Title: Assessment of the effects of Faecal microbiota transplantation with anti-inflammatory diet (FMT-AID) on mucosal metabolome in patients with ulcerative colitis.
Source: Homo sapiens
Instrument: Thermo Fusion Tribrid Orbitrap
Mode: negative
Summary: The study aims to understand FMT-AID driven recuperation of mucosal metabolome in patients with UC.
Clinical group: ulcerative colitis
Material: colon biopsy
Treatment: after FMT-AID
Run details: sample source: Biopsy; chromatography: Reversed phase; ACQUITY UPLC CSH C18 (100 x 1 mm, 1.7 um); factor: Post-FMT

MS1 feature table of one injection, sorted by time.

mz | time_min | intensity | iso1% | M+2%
287.1502 | 9.02 | 2.9e4 | - | -
148.9187 | 9.02 | 2.6e4 | - | -
213.0153 | 9.02 | 2.0e4 | - | -
539.2500 | 9.02 | 1.9e4 | - | -
225.1133 | 9.02 | 1.7e4 | - | -
394.8910 | 9.02 | 1.6e4 | - | -
287.6119 | 9.02 | 1.4e4 | - | -
413.2183 | 9.02 | 1.3e4 | - | -
84.9905 | 9.02 | 1.3e4 | - | -
299.1866 | 9.02 | 1.1e4 | - | -
68.9955 | 9.02 | 1.1e4 | - | -
89.0256 | 9.02 | 9.9e3 | - | -
145.9416 | 9.02 | 8.8e3 | - | -
246.0625 | 9.02 | 7.9e3 | - | -
362.8754 | 9.02 | 7.1e3 | - | -
100.9222 | 9.02 | 6.6e3 | - | -
483.2349 | 9.05 | 7.3e4 | - | -
253.1083 | 9.05 | 6.2e4 | - | -
395.1826 | 9.05 | 6.1e4 | - | -
231.0516 | 9.05 | 3.8e4 | - | -
209.0820 | 9.05 | 3.6e4 | - | -
353.1608 | 9.05 | 3.2e4 | - | -
299.0311 | 9.05 | 2.6e4 | - | -
226.9661 | 9.05 | 2.4e4 | - | -
194.9059 | 9.05 | 1.9e4 | - | -
266.0180 | 9.05 | 1.8e4 | - | -
374.9067 | 9.05 | 1.0e4 | - | -
420.9069 | 9.05 | 8.4e3 | - | -
218.9635 | 9.05 | 8.3e3 | - | -
111.0086 | 9.05 | 8.2e3 | - | -
313.0468 | 9.05 | 8.2e3 | - | -
139.0399 | 9.05 | 7.8e3 | - | -
418.2350 | 9.07 | 8.4e4 | - | -
372.2294 | 9.07 | 5.0e4 | - | -
187.0070 | 9.07 | 3.6e4 | - | -
504.1811 | 9.07 | 2.6e4 | - | -
283.1553 | 9.07 | 2.3e4 | - | -
299.9193 | 9.07 | 1.7e4 | - | -
183.0299 | 9.07 | 1.6e4 | - | -
390.8745 | 9.07 | 1.5e4 | - | -
243.9470 | 9.07 | 1.5e4 | - | -
102.9486 | 9.07 | 1.3e4 | - | -
249.9640 | 9.07 | 9.2e3 | - | -
188.9331 | 9.07 | 7.1e3 | - | -
514.2850 | 9.10 | 6.5e4 | 27 | -
146.9232 | 9.10 | 5.8e4 | - | -
158.9785 | 9.10 | 5.7e4 | - | -
194.9243 | 9.10 | 4.7e4 | - | -
198.9316 | 9.10 | 2.8e4 | - | -
417.2132 | 9.10 | 2.5e4 | - | -
195.0663 | 9.10 | 1.4e4 | - | -
408.2157 | 9.10 | 9.1e3 | - | -
266.9193 | 9.10 | 8.2e3 | - | -
169.0869 | 9.13 | 8.5e4 | - | -
325.1660 | 9.13 | 6.2e4 | 19 | -
357.1921 | 9.13 | 5.3e4 | - | -
102.9333 | 9.13 | 1.9e4 | - | -
181.0506 | 9.13 | 1.8e4 | - | -
203.1289 | 9.13 | 1.6e4 | - | -
224.0619 | 9.13 | 1.5e4 | - | -
496.2747 | 9.13 | 1.2e4 | - | -
273.1710 | 9.13 | 1.2e4 | - | -
266.0532 | 9.13 | 1.1e4 | - | -
104.9288 | 9.13 | 9.5e3 | - | -
257.9191 | 9.13 | 9.2e3 | - | -
431.1713 | 9.16 | 8.4e4 | - | -
260.9164 | 9.16 | 4.4e4 | - | -
255.0727 | 9.16 | 2.3e4 | - | -
475.1976 | 9.16 | 2.3e4 | - | -
289.0695 | 9.16 | 2.2e4 | - | -
232.0003 | 9.16 | 2.0e4 | - | -
267.0877 | 9.16 | 1.6e4 | - | -
91.0063 | 9.16 | 1.5e4 | - | -
224.0567 | 9.16 | 1.3e4 | - | -
130.9288 | 9.16 | 1.2e4 | - | -
620.3549 | 9.16 | 1.2e4 | - | -
232.9319 | 9.16 | 1.1e4 | - | -
115.9231 | 9.16 | 1.1e4 | - | -
116.9307 | 9.16 | 9.8e3 | - | -
349.2022 | 9.19 | 8.4e4 | 23 | -
429.2131 | 9.19 | 7.0e4 | - | -
237.1135 | 9.19 | 6.1e4 | - | -
225.1497 | 9.19 | 4.2e4 | - | -
524.2789 | 9.19 | 3.7e4 | - | -
625.2619 | 9.19 | 3.0e4 | - | -
371.2439 | 9.19 | 2.3e4 | - | -
199.1340 | 9.19 | 2.2e4 | - | -
211.1340 | 9.19 | 2.1e4 | - | -
299.1654 | 9.19 | 2.1e4 | - | -
375.2754 | 9.19 | 1.7e4 | - | -
383.2078 | 9.19 | 1.5e4 | - | -
498.2896 | 9.19 | 1.2e4 | - | -
463.1614 | 9.19 | 1.2e4 | - | -
302.6337 | 9.19 | 1.1e4 | - | -
531.2904 | 9.19 | 1.0e4 | - | -
164.0716 | 9.19 | 8.5e3 | - | -
289.1059 | 9.22 | 9.5e4 | - | -
357.0933 | 9.22 | 6.5e4 | - | -
241.1447 | 9.22 | 4.8e4 | - | -
317.1971 | 9.22 | 3.7e4 | - | -
